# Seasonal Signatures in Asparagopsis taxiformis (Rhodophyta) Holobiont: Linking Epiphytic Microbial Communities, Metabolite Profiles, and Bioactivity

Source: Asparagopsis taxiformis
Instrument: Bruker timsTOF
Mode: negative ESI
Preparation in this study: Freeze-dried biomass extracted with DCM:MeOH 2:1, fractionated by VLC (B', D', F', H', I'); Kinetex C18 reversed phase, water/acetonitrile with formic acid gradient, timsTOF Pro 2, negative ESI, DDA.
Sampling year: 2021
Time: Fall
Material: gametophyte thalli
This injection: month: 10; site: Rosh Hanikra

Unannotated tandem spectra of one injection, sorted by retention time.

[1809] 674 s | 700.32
# Product m/z	I(rel)
641.57	100
642.58	36
312.29	24
116.93	9
643.56	5
654.61	5
313.30	5
476.28	5
225.11	4
516.29	4
643.58	3
642.55	3
496.28	3
283.26	3

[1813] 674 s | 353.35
# Product m/z	I(rel)
353.34	100

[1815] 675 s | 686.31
# Product m/z	I(rel)
641.57	100
353.34	81
642.58	37
312.29	30
354.34	30
476.28	29
284.27	13

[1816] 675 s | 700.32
# Product m/z	I(rel)
641.57	100
312.29	38
642.58	29
116.93	7
496.28	7
476.27	6
264.99	6
313.29	5
313.30	5
255.23	4
456.27	3
641.61	3
497.28	3
540.27	3

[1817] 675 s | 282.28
# Product m/z	I(rel)
282.27	100

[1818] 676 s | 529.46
# Product m/z	I(rel)
529.46	100

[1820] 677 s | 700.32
# Product m/z	I(rel)
641.57	100
312.29	32
642.58	25
313.29	10
496.28	8
476.28	8
456.27	6
477.27	5
540.27	5
126.90	5
116.93	4
516.28	4
643.57	4
655.61	3
497.29	3

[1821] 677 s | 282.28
# Product m/z	I(rel)
219.09	100

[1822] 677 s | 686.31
# Product m/z	I(rel)
641.57	100
312.29	42
642.57	31
353.34	25
354.35	19
180.00	12

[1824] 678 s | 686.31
# Product m/z	I(rel)
641.57	100
312.29	72
642.57	54
516.29	38
626.57	24
476.28	23
354.35	21
283.26	16

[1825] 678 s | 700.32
# Product m/z	I(rel)
641.57	100
312.29	67
642.57	51
313.30	17
496.28	17
497.28	10
540.27	8
476.28	7
116.93	6
516.29	6
436.26	6
255.23	5
255.20	5
518.29	4
645.77	4

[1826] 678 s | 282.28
# Product m/z	I(rel)
282.27	100

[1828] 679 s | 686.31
# Product m/z	I(rel)
641.58	100
642.58	38
126.91	29
641.55	26
313.29	20
134.90	18

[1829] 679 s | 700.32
# Product m/z	I(rel)
641.57	100
312.29	69
642.58	25
313.29	9
313.30	9
116.93	8
476.27	7
305.00	6
496.29	6
456.27	6
517.28	5
540.27	5
641.71	4
698.57	4
426.28	4

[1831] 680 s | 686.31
# Product m/z	I(rel)
641.57	100
312.29	32
642.57	28
627.57	12

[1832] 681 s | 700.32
# Product m/z	I(rel)
641.57	100
312.29	59
642.57	28
476.28	27
496.28	26
313.30	25
516.29	17
116.93	13
285.00	11
126.91	8
305.00	7
540.27	7
264.99	7
426.28	7
457.27	6
516.27	6
456.27	6
497.28	6
477.28	6

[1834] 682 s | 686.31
# Product m/z	I(rel)
641.57	100
312.29	59
134.90	48
642.59	30
642.57	26
353.34	22
516.29	21

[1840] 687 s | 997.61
# Product m/z	I(rel)
937.59	100
938.59	51
126.91	34
301.22	28
939.60	19
681.35	17
255.23	13
397.14	13
653.37	12
415.15	9
699.36	8
379.13	8
997.63	7
635.37	7
997.60	6

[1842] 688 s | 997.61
# Product m/z	I(rel)
937.59	100
938.59	87
301.22	33
126.90	16
653.38	12
397.13	10
681.35	9
699.36	9
997.61	9
635.36	7
255.24	6
682.35	5
939.61	5

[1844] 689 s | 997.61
# Product m/z	I(rel)
937.59	100
938.59	62
397.14	23
939.60	23
301.22	21
681.35	20
635.36	18
126.90	13
997.61	12
699.35	10
682.34	6
379.13	6
653.39	6

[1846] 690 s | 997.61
# Product m/z	I(rel)
937.59	100
938.59	47
126.90	30
997.61	21
939.60	20
379.12	12
635.37	12
301.22	12
682.36	11
397.14	10
681.34	8
699.36	8
255.23	8
699.35	7
681.35	7
636.36	5
653.37	5
937.53	5

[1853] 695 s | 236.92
# Product m/z	I(rel)
218.91	100

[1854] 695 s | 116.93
# Product m/z	I(rel)
100.93	100
116.93	43

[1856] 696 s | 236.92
# Product m/z	I(rel)
216.91	100

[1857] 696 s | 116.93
# Product m/z	I(rel)
116.93	100
100.93	49

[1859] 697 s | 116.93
# Product m/z	I(rel)
116.93	100
100.93	23

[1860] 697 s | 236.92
# Product m/z	I(rel)
134.96	100
236.92	97

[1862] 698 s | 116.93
# Product m/z	I(rel)
116.93	100
100.93	13

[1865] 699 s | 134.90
# Product m/z	I(rel)
134.90	100

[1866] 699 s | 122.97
# Product m/z	I(rel)
122.97	100

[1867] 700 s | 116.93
# Product m/z	I(rel)
116.93	100
100.93	42

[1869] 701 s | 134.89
# Product m/z	I(rel)
134.89	100

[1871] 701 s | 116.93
# Product m/z	I(rel)
116.93	100
100.93	29

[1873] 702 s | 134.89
# Product m/z	I(rel)
134.89	100

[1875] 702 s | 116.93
# Product m/z	I(rel)
116.93	100
100.93	71

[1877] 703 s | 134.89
# Product m/z	I(rel)
134.89	100
135.07	23

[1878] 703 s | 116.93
# Product m/z	I(rel)
116.93	100
100.93	32

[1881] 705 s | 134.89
# Product m/z	I(rel)
134.89	100

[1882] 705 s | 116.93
# Product m/z	I(rel)
116.93	100
100.93	35

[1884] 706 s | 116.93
# Product m/z	I(rel)
116.93	100
100.93	33
